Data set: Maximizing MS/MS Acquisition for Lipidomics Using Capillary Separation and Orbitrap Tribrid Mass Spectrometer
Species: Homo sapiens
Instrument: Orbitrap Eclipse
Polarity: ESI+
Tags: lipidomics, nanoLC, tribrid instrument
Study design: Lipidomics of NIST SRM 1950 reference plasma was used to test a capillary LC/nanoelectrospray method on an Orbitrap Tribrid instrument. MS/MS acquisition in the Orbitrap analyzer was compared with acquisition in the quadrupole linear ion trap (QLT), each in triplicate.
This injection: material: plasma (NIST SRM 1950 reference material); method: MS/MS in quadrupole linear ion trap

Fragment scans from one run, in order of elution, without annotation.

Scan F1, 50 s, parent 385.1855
peakList = {226.0720: 100, 225.0130: 81, 240.0510: 49, 222.0730: 42, 299.9951: 35, 239.0810: 34, 221.0530: 30, 91.0270: 20, 296.0981: 18, 244.9780: 18, 148.9870: 17, 166.9531: 16, 228.0651: 15, 72.9500: 15}

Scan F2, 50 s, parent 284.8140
peakList = {268.9770: 100, 99.0930: 77, 160.0020: 61, 62.9280: 56, 215.9250: 51, 144.0590: 37, 142.0161: 30, 271.2050: 28, 143.0180: 24, 111.8790: 23, 88.0311: 20, 233.8610: 19, 161.1521: 19, 169.9260: 18}

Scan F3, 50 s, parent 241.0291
peakList = {57.0041: 100, 83.0061: 73, 54.9380: 62, 95.0180: 48, 105.0260: 46, 108.9840: 44, 223.0340: 43, 213.0861: 41, 97.0190: 40, 114.0490: 40, 71.0660: 39, 84.9830: 36, 185.0630: 33, 125.0410: 23}

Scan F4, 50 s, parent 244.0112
peakList = {115.1100: 100, 161.8940: 25, 218.0300: 18, 54.9100: 17, 83.0730: 16, 110.9650: 11, 73.0620: 10, 101.1030: 10, 132.0651: 7, 163.8790: 7, 221.9111: 7, 228.1351: 7, 140.9800: 7, 133.8941: 6}

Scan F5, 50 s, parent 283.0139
peakList = {142.0930: 100, 88.0810: 33, 54.9221: 11, 56.9430: 3, 211.0590: 2, 97.0650: 1, 69.0611: 1, 83.0241: 1}

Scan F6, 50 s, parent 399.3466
peakList = {199.0090: 100, 129.1140: 93, 101.1200: 79, 56.9550: 74, 88.0700: 61, 82.9990: 49, 200.1060: 40, 111.9940: 39, 110.8880: 39, 300.1870: 28, 54.9680: 27, 83.8961: 25, 101.9261: 24, 133.1000: 21}

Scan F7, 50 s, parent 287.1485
peakList = {111.0981: 100, 99.0600: 79, 69.0020: 70, 269.0710: 52, 124.9710: 31, 62.9180: 27, 160.9380: 26, 57.0281: 23, 209.1321: 22, 189.1231: 21, 54.9200: 20, 212.9910: 18, 162.9700: 18, 123.0890: 15}

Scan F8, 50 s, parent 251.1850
peakList = {235.1970: 100, 58.9060: 99, 196.1280: 71, 56.9340: 63, 234.0381: 38, 223.9021: 28, 149.9850: 26, 99.0090: 22, 59.9361: 21, 121.0971: 19, 95.0010: 19, 148.9000: 17, 100.9350: 14, 206.2011: 13}

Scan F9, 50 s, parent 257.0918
peakList = {108.0410: 100, 56.9640: 65, 136.0580: 56, 142.1770: 41, 54.9470: 36, 71.0620: 35, 68.9510: 29, 182.9780: 29, 97.0740: 29, 109.0211: 27, 85.0470: 22, 89.0461: 18, 239.2570: 16, 146.8571: 15}

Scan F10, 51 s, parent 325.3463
peakList = {56.8971: 100, 69.0671: 52, 289.1620: 40, 82.9930: 38, 110.9950: 36, 95.1020: 34, 71.1010: 34, 307.1611: 33, 55.0370: 31, 223.1320: 29, 85.1050: 28, 203.1570: 28, 123.0020: 23, 101.1031: 23}

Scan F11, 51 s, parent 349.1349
peakList = {147.0430: 100, 148.9391: 49, 229.0610: 45, 56.9430: 15, 213.2180: 12, 270.7830: 12, 58.9651: 11, 271.1120: 9, 118.8591: 9, 83.0480: 8, 138.1630: 7, 261.2920: 6, 331.1740: 6, 71.0860: 6}

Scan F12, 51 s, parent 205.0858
peakList = {137.1301: 100, 149.0571: 80, 105.0810: 80, 119.1260: 74, 147.0280: 72, 123.0940: 71, 164.9930: 69, 81.0311: 66, 73.0150: 66, 161.1090: 65, 68.9230: 61, 108.9900: 58, 133.1010: 52, 57.0010: 49}

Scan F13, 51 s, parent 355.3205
peakList = {284.9850: 100, 91.0440: 76, 72.9391: 66, 268.9901: 17, 56.9920: 5, 267.0141: 4, 94.9850: 4, 71.0041: 3, 75.0270: 3, 303.0760: 3, 93.0631: 3, 337.1071: 3, 87.0261: 2, 309.0440: 2}

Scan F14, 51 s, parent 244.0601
peakList = {83.1070: 100, 54.9911: 77, 159.9240: 34, 72.9810: 27, 216.0530: 10, 226.1550: 10, 112.0070: 9, 215.7490: 9, 157.9721: 8, 84.9930: 8, 214.0010: 7, 129.9060: 7, 132.0661: 6, 187.8430: 5}

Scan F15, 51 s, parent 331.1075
peakList = {99.0311: 100, 108.0410: 18, 72.8911: 9, 116.9220: 8, 215.0601: 7, 229.2070: 6, 270.9510: 6, 81.1160: 6, 228.8170: 5, 177.0371: 4, 91.1021: 4, 92.0901: 4, 94.9410: 3, 313.2280: 3}

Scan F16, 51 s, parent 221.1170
peakList = {73.0830: 100, 91.0441: 89, 204.0451: 50, 74.0501: 50, 91.9721: 44, 140.0670: 8, 95.0650: 7, 96.0831: 7, 86.9790: 5, 208.0961: 5, 162.0390: 5, 138.0400: 4, 86.0600: 3, 76.8801: 3}

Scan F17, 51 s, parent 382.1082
peakList = {240.9811: 100, 164.0421: 94, 365.3210: 63, 58.9480: 55, 259.0120: 43, 241.3060: 38, 295.2531: 38, 101.0360: 37, 197.1230: 34, 358.7640: 32, 112.1471: 28, 114.9420: 27, 302.8740: 24, 170.8910: 22}

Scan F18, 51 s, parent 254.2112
peakList = {236.0580: 100, 141.0260: 79, 95.0821: 65, 98.8880: 62, 161.0990: 61, 198.0550: 59, 141.8980: 58, 93.0000: 54, 212.0991: 54, 58.0000: 53, 87.0680: 52, 194.2291: 51, 68.9831: 51, 180.0961: 46}

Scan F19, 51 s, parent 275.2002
peakList = {257.0410: 100, 56.9851: 49, 122.9140: 47, 229.0401: 41, 233.1420: 38, 149.1480: 36, 88.9650: 30, 94.9820: 29, 202.9690: 29, 68.9811: 27, 147.1030: 23, 177.1361: 23, 84.9350: 22, 107.0460: 21}

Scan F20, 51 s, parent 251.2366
peakList = {58.9740: 100, 148.9680: 29, 99.0500: 21, 56.9990: 13, 233.0290: 9, 95.0201: 8, 120.0730: 6, 191.0841: 6, 223.1520: 3, 228.1150: 3, 135.1140: 3, 153.1910: 3, 76.9690: 3, 151.9870: 3}

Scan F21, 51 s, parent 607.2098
peakList = {225.0020: 100, 240.1490: 80, 221.1220: 67, 167.0811: 51, 221.9881: 48, 226.0650: 42, 238.9951: 33, 298.8201: 29, 312.9801: 26, 296.0420: 24, 369.0820: 23, 299.9400: 21, 404.9350: 20, 576.8931: 20}

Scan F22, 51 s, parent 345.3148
peakList = {222.1180: 100, 204.1640: 14, 95.1091: 11, 149.0940: 11, 99.1290: 9, 81.1080: 8, 283.0551: 8, 299.0930: 8, 317.1300: 7, 133.9541: 7, 134.9451: 6, 137.0140: 6, 201.9701: 6, 150.8730: 6}

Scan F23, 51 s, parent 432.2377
peakList = {98.9910: 100, 71.0750: 55, 85.1060: 41, 119.0490: 41, 148.9970: 26, 120.0081: 19, 210.8690: 13, 209.0631: 13, 389.1111: 12, 416.2391: 11, 163.9851: 9, 415.0890: 7, 135.0661: 7, 363.1641: 6}

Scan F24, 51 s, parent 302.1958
peakList = {99.0280: 100, 100.0510: 74, 187.0750: 26, 285.3460: 25, 257.2090: 24, 56.8990: 22, 55.0090: 18, 121.0500: 17, 140.9980: 14, 159.0670: 14, 244.9640: 14, 175.0680: 13, 236.8851: 13, 243.0641: 12}

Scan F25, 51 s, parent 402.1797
peakList = {99.0090: 100, 226.0591: 89, 225.0970: 61, 296.1030: 54, 240.0330: 42, 99.9700: 34, 300.0620: 32, 221.9980: 32, 239.0600: 31, 221.0080: 24, 171.0161: 24, 167.0040: 21, 314.1260: 19, 129.0610: 16}

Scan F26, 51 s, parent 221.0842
peakList = {148.9561: 100, 73.0410: 16, 90.9700: 15, 93.0090: 11, 74.9950: 5, 95.1140: 4, 177.2041: 4, 107.0401: 4, 122.9790: 3, 81.1030: 3, 121.0511: 3, 187.0860: 3, 89.0850: 3, 205.0030: 3}

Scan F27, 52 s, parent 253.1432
peakList = {98.9530: 100, 56.9480: 77, 197.0460: 73, 141.1040: 58, 97.0370: 30, 95.0521: 29, 179.0540: 29, 235.2090: 29, 109.1070: 28, 69.0360: 27, 123.0790: 25, 80.9760: 23, 83.0440: 23, 150.9421: 20}

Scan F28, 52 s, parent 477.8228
peakList = {405.9890: 100, 423.8581: 99, 356.9480: 77, 221.2271: 63, 107.9051: 61, 371.0450: 59, 441.5040: 54, 320.7621: 50, 373.0330: 49, 300.9180: 45, 225.2170: 40, 405.3101: 39, 235.1750: 39, 434.2421: 36}

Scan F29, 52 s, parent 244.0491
peakList = {83.0860: 100, 55.0280: 79, 159.9420: 33, 72.9920: 29, 215.9451: 17, 226.1460: 16, 111.9300: 11, 84.9050: 10, 131.9790: 6, 187.8870: 6, 129.9501: 5, 57.9730: 5, 121.0530: 5, 163.1010: 5}

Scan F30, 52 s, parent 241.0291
peakList = {215.9931: 100, 158.0070: 98, 214.1980: 95, 85.9660: 90, 88.1210: 75, 159.9270: 71, 224.0040: 62, 125.9541: 54, 69.0680: 49, 56.9941: 39, 207.0741: 39, 71.0061: 35, 176.0950: 34, 200.0570: 30}
